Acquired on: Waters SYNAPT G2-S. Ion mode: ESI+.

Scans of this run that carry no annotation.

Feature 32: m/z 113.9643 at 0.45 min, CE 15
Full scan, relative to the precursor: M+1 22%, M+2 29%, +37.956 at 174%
104.949 100

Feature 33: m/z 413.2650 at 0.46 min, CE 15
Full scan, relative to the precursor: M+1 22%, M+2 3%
130.033 37
158.168 46
176.997 100
187.872 50
224.910 52
248.827 40
264.806 38
266.842 31
282.808 46
290.741 46
328.068 33
329.850 33
341.842 42
413.263 81

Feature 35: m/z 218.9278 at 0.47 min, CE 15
115.054 26
118.920 16
120.956 34
132.903 22
136.929 100
169.931 24
178.078 24

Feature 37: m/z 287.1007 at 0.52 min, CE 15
129.103 18
129.901 15
132.905 33
144.102 15
173.074 16
178.899 19
180.037 15
186.924 41
189.226 20
209.871 100
210.878 29
227.884 15
241.012 28
250.894 18

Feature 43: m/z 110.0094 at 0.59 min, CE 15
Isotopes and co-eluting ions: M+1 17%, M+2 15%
106.399 100

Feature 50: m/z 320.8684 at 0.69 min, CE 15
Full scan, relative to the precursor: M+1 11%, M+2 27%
111.090 27
112.896 22
120.968 15
125.023 32
142.985 14
154.078 33
171.050 20
177.025 13
180.907 21
182.078 16
202.886 100
207.004 15
212.859 20

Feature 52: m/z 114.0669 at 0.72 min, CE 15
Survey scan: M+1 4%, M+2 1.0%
114.065 100

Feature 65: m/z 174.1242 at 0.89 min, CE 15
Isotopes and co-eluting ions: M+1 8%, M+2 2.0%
104.051 18
107.070 20
114.036 15
128.049 22
130.064 63
130.070 45
131.052 31
132.049 15
132.966 20
133.089 28
136.928 100
150.055 18
158.059 18

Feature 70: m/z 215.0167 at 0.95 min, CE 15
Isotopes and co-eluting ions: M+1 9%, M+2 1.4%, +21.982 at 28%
110.094 89
118.919 43
121.054 41
122.978 34
144.100 64
145.090 36
153.104 66
154.032 86
154.906 38
158.084 89
169.095 100
169.132 43
171.076 55
175.047 34

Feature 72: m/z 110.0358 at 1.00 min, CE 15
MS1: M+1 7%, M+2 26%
104.123 100

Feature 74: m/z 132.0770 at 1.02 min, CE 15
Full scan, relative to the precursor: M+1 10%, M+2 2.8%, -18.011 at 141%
117.059 100

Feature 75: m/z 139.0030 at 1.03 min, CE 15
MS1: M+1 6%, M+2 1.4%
113.039 64
122.027 100
139.006 77

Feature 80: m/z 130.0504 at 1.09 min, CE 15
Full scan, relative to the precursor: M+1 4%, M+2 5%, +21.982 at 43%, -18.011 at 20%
130.065 100

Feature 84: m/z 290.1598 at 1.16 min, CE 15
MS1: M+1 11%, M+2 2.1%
106.018 43
107.060 35
111.045 46
118.921 31
124.991 100
126.972 62
128.070 30
157.076 38
181.025 33
196.953 39
216.979 34
247.136 41
262.121 40
290.160 38

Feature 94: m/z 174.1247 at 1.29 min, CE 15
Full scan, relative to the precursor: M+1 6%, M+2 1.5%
108.056 22
114.064 19
118.920 10
125.070 22
130.085 10
132.049 13
133.075 11
134.062 13
136.932 13
139.005 16
147.058 15
174.125 100

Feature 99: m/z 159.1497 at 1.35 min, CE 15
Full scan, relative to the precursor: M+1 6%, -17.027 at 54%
101.948 82
104.135 86
133.048 100
133.076 82
139.051 94
144.980 64

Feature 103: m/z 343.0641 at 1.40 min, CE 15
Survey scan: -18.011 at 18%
107.038 89
131.086 75
148.114 94
164.973 58
192.023 85
202.097 66
210.998 94
215.019 100
219.022 58
238.956 74
258.974 66
263.240 62
280.119 60
299.893 64

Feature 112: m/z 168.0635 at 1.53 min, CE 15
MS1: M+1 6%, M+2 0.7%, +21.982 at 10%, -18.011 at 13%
107.060 23
110.036 62
124.050 100
124.072 32
130.012 55
132.902 36
139.038 24
146.041 42
152.007 100
152.071 33
156.068 23

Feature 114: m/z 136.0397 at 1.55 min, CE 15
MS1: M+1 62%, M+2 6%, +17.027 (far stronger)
119.035 88
128.106 100

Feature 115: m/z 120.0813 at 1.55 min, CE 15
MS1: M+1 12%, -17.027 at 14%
103.055 88
120.081 100

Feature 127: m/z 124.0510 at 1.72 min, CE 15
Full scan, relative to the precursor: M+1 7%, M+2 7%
107.765 100

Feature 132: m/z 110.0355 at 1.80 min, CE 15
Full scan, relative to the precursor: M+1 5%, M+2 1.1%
107.093 86
110.036 100

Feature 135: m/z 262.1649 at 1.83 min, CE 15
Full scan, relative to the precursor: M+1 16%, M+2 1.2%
107.050 61
118.064 39
130.065 99
138.078 40
154.050 49
158.099 50
161.084 40
174.094 59
185.876 46
190.988 48
220.100 41
221.097 53
236.072 53
248.128 100

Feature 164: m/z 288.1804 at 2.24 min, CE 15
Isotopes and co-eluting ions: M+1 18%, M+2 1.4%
105.071 90
111.043 59
116.058 66
122.979 68
134.059 71
139.039 80
143.069 84
166.008 91
196.139 88
199.097 60
200.118 69
204.126 100
230.056 72
251.082 65

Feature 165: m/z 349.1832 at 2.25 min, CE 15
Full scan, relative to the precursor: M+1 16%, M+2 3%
117.033 29
130.087 21
145.028 25
149.059 25
163.039 22
165.067 27
166.085 24
174.056 100
177.054 29
177.058 25
252.992 25
255.099 25
270.103 40
349.180 29

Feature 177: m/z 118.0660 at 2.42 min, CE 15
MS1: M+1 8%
117.054 2
118.066 100
118.086 6
118.286 3
118.303 3

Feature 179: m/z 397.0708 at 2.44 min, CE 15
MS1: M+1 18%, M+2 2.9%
144.995 16
144.999 13
174.022 100
192.037 17
215.149 13
218.010 38
219.020 12
221.078 35
221.132 15
222.076 16
224.126 13
225.110 22
309.086 13
327.100 13

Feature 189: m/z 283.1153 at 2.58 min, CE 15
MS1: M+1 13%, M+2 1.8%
103.057 46
115.053 50
123.046 32
134.060 90
147.049 41
157.106 46
172.058 39
191.859 32
194.117 100
209.050 37
223.098 32
240.070 37
240.154 33
283.113 100

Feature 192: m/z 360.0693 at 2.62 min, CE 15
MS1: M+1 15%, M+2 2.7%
105.069 41
110.977 100
121.065 49
126.970 40
128.002 84
128.007 57
144.045 68
154.064 56
161.041 49
167.109 39
193.053 44
230.014 38
235.958 38
261.174 39

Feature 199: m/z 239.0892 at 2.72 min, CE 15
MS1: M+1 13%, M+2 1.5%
112.086 26
128.051 35
134.989 29
138.056 43
164.048 27
167.072 100
168.077 25
168.084 29
169.086 28
182.071 25
196.076 97
197.051 28
197.133 34
206.156 48
